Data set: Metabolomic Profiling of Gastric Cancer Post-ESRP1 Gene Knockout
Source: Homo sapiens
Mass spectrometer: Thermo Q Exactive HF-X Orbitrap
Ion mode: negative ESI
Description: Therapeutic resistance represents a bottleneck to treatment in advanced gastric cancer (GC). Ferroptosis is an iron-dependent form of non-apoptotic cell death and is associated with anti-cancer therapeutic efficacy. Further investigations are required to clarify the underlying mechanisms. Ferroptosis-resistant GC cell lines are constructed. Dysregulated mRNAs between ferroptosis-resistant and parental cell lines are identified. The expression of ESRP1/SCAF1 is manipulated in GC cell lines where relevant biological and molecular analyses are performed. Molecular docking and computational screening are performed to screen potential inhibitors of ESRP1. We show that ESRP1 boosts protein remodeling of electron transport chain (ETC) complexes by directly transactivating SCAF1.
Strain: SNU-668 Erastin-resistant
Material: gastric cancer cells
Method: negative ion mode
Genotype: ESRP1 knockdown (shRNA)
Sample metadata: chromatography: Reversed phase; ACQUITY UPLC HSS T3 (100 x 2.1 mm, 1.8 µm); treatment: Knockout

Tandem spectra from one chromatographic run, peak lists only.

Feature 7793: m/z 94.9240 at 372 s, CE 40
94.9239 / 100; 78.9580 / 8; 79.9567 / 2

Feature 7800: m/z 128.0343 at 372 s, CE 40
128.0344 / 100; 61.9871 / 64; 88.1410 / 12

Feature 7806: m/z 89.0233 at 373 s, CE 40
89.0233 / 100; 71.0133 / 2; 87.0081 / 2; 74.4885 / 1

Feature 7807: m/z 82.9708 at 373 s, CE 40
80.0600 / 100; 74.8814 / 98; 58.0635 / 94; 78.9562 / 90; 59.9042 / 84

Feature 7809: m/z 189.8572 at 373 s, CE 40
143.8644 / 100; 61.9872 / 25; 145.8620 / 14; 161.8743 / 13; 189.8578 / 10; 144.8648 / 3; 163.8717 / 2

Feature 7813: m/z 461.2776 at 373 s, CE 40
183.0535 / 100; 78.9579 / 46; 140.0101 / 30; 461.2782 / 19; 92.9275 / 10; 94.9240 / 9; 184.0578 / 5; 268.8008 / 4; 201.9798 / 3; 301.9923 / 3

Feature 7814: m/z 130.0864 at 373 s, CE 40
61.9872 / 100; 130.0862 / 67; 113.9252 / 23

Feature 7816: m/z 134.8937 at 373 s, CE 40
134.8937 / 100; 99.9247 / 4; 92.0243 / 1

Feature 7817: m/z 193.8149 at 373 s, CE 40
160.8413 / 100; 158.8458 / 10; 193.8148 / 4

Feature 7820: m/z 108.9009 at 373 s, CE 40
108.9004 / 100; 90.6127 / 25; 87.3998 / 24

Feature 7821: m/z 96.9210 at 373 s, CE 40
96.9210 / 100; 78.9580 / 39; 78.7292 / 7

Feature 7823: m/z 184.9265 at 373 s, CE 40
61.9872 / 100; 184.9265 / 61; 139.8725 / 13; 125.0965 / 6

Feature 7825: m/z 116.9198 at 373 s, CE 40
99.9246 / 100; 100.9248 / 29; 101.9238 / 5

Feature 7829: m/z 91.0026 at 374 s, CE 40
88.3374 / 100; 54.9937 / 97; 89.3092 / 96

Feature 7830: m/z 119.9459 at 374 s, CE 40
61.9872 / 100; 119.9461 / 3

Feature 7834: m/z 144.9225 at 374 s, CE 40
61.9872 / 100

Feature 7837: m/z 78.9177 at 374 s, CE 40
78.9178 / 100; 54.9710 / 1

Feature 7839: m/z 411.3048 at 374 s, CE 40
411.3071 / 100; 353.1865 / 4; 347.2887 / 4; 213.8662 / 4; 303.1287 / 3; 327.1646 / 3; 303.0652 / 3; 213.8278 / 2; 311.1744 / 2; 291.2316 / 2; 346.2787 / 2; 119.9454 / 2

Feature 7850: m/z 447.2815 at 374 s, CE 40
411.3049 / 100; 92.9263 / 65; 94.9241 / 46; 65.9194 / 44; 89.9033 / 40

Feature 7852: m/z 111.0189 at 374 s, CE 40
111.0187 / 100; 68.9948 / 72; 67.3643 / 22; 64.1502 / 21; 70.8761 / 20

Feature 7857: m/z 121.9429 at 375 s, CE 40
61.9873 / 100; 121.9430 / 4; 94.0285 / 2

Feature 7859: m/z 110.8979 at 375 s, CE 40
110.8985 / 100; 68.9948 / 93; 65.9378 / 28

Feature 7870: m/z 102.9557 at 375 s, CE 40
74.9608 / 100; 85.4699 / 87; 92.9725 / 84; 64.4918 / 82; 58.6877 / 75

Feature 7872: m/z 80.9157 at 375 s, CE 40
80.9157 / 100; 80.8942 / 1

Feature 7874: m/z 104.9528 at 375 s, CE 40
85.8868 / 100; 73.4688 / 97; 73.8898 / 95; 62.7600 / 86

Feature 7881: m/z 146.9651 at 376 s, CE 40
61.9872 / 100

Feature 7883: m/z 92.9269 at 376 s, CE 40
92.9269 / 100; 74.8836 / 1; 55.0706 / 1

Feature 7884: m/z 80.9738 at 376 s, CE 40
80.9157 / 100

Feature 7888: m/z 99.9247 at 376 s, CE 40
99.9247 / 100; 90.2558 / 1; 55.7985 / 1

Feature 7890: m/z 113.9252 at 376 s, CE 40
99.9247 / 100; 113.9252 / 31; 97.9300 / 12; 99.9033 / 2

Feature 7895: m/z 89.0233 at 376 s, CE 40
89.0232 / 100; 71.0126 / 3; 87.0074 / 2; 60.8867 / 1

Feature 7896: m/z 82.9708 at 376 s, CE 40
51.0640 / 100; 51.6084 / 97; 54.7496 / 93; 80.1344 / 90; 55.8659 / 90; 52.7888 / 86; 62.3271 / 85; 69.3991 / 85; 73.1244 / 84; 79.2603 / 83; 51.1810 / 82; 64.2108 / 81; 67.0731 / 80; 61.2702 / 80; 75.8655 / 75; 55.2900 / 75; 61.4270 / 73; 70.8362 / 72; 59.9968 / 71

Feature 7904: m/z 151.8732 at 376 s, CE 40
151.8731 / 100; 94.9239 / 85; 92.9268 / 45; 118.8994 / 10

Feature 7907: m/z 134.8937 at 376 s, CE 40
134.8937 / 100; 99.9246 / 4

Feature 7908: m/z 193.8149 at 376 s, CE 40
160.8413 / 100; 158.8458 / 10; 193.8150 / 4

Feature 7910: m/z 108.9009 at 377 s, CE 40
108.9012 / 100; 59.4597 / 24; 90.6239 / 22; 65.4204 / 22; 66.3827 / 21

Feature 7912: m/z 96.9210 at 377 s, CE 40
96.9211 / 100; 78.9577 / 47; 75.2600 / 9; 82.4376 / 8

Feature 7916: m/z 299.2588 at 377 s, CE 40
299.2591 / 100; 92.9266 / 9; 94.9236 / 3

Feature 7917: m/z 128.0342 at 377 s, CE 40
128.0341 / 100; 61.9873 / 84; 70.0602 / 13

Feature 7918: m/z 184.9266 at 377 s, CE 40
61.9872 / 100; 184.9268 / 60; 139.8730 / 16; 125.0966 / 12; 115.9196 / 5; 116.9281 / 3; 96.0158 / 3; 89.0365 / 3
